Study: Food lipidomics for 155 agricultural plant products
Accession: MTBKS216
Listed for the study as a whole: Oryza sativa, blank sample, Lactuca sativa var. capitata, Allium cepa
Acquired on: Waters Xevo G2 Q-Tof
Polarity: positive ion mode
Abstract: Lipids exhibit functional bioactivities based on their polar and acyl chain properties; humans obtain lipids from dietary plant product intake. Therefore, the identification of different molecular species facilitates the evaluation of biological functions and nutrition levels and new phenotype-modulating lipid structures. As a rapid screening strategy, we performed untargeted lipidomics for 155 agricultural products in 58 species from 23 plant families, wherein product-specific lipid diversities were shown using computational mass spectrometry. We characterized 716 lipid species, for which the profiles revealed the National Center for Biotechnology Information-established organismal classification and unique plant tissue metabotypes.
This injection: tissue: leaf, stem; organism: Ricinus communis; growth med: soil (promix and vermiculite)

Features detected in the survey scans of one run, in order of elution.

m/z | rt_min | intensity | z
122.0713 | 0.04 | 4.7e2 | -
146.9810 | 0.08 | 5.2e2 | -
103.9546 | 0.08 | 3.1e2 | -
197.0000 | 0.09 | 1.1e3 | -
188.9593 | 0.09 | 5.0e2 | -
171.1503 | 0.10 | 7.7e2 | -
156.1103 | 0.10 | 2.8e2 | -
147.9342 | 0.10 | 7.0e2 | -
149.0196 | 0.10 | 3.3e2 | -
391.2864 | 0.10 | 3.1e2 | -
301.2165 | 0.13 | 3.0e2 | -
190.9550 | 0.14 | 8.1e2 | -
149.9316 | 0.14 | 8.0e2 | -
199.1756 | 0.14 | 5.7e2 | -
144.9878 | 0.14 | 5.1e2 | -
149.0235 | 0.14 | 4.6e2 | -
147.9306 | 0.16 | 8.3e2 | -
146.9740 | 0.17 | 4.9e2 | -
182.9857 | 0.18 | 3.9e2 | -
279.0941 | 0.18 | 2.9e2 | -
155.9756 | 0.20 | 3.9e2 | -
146.9804 | 0.21 | 8.4e2 | -
190.9578 | 0.21 | 7.0e2 | -
147.9318 | 0.21 | 7.8e2 | -
171.1481 | 0.21 | 8.2e2 | -
170.0647 | 0.22 | 6.0e2 | -
182.9888 | 0.22 | 3.6e2 | -
188.9586 | 0.23 | 8.0e2 | -
184.0825 | 0.24 | 1.3e3 | -
145.0505 | 0.24 | 1.0e3 | -
1164.1383 | 0.24 | 9.1e2 | 1
621.0983 | 0.24 | 5.3e2 | -
153.0177 | 0.27 | 1.5e3 | -
466.1083 | 0.27 | 1.5e3 | -
1014.1423 | 0.27 | 1.4e3 | -
127.0384 | 0.27 | 1.2e3 | -
998.1543 | 0.27 | 1.2e3 | 1
227.1661 | 0.27 | 1.2e3 | -
637.1070 | 0.27 | 9.2e2 | -
265.1445 | 0.27 | 6.4e2 | -
118.0862 | 0.27 | 4.3e2 | -
325.1142 | 0.27 | 3.3e2 | -
122.0967 | 0.30 | 1.4e3 | -
151.0482 | 0.30 | 9.9e2 | -
227.1626 | 0.30 | 9.7e2 | -
389.2132 | 0.30 | 8.2e2 | -
315.0685 | 0.30 | 7.7e2 | -
129.1015 | 0.30 | 3.9e2 | -
211.1674 | 0.34 | 1.6e3 | -
207.1378 | 0.34 | 4.8e2 | -
163.1331 | 0.35 | 1.4e3 | -
450.1172 | 0.35 | 9.7e2 | -
155.1061 | 0.35 | 4.9e2 | -
223.1188 | 0.35 | 4.1e2 | -
153.1259 | 0.35 | 3.7e2 | -
295.1021 | 0.36 | 1.4e3 | -
133.0489 | 0.36 | 1.0e3 | -
223.0964 | 0.36 | 9.6e2 | -
225.1442 | 0.37 | 1.5e3 | -
149.0236 | 0.37 | 1.1e3 | -
115.0392 | 0.37 | 8.3e2 | -
402.1764 | 0.37 | 7.8e2 | -
259.0765 | 0.38 | 1.2e3 | -
147.9284 | 0.38 | 8.7e2 | -
197.1206 | 0.38 | 7.8e2 | -
190.9578 | 0.38 | 6.9e2 | -
1014.1520 | 0.38 | 6.8e2 | -
211.1359 | 0.38 | 5.7e2 | -
456.2811 | 0.38 | 4.6e2 | -
171.1404 | 0.38 | 4.5e2 | -
747.2744 | 0.38 | 3.1e2 | -
171.1500 | 0.39 | 1.0e3 | -
289.1670 | 0.39 | 6.5e2 | -
235.1682 | 0.39 | 4.5e2 | -
241.1440 | 0.39 | 4.0e2 | -
199.1687 | 0.39 | 3.6e2 | -
233.1531 | 0.39 | 3.3e2 | -
180.0857 | 0.39 | 3.3e2 | -
535.1928 | 0.40 | 3.7e2 | -
155.9725 | 0.40 | 3.3e2 | -
180.1030 | 0.41 | 7.5e2 | -
226.1790 | 0.41 | 4.1e2 | -
457.2872 | 0.41 | 3.4e2 | -
239.1631 | 0.41 | 3.0e2 | -
228.1954 | 0.42 | 9.1e2 | -
205.1424 | 0.42 | 8.3e2 | -
177.0573 | 0.42 | 6.4e2 | -
167.1068 | 0.43 | 4.3e2 | -
219.1167 | 0.43 | 2.8e2 | -
746.2859 | 0.45 | 4.8e2 | -
188.9576 | 0.46 | 9.5e2 | -
192.1374 | 0.46 | 4.1e2 | -
181.1236 | 0.47 | 8.7e2 | -
129.1005 | 0.48 | 3.0e2 | -
199.1742 | 0.49 | 7.1e2 | -
185.1208 | 0.49 | 3.5e2 | -
177.0545 | 0.50 | 5.8e2 | -
241.2050 | 0.50 | 3.4e2 | -
303.0472 | 0.51 | 4.4e2 | -
620.0928 | 0.51 | 3.8e2 | -
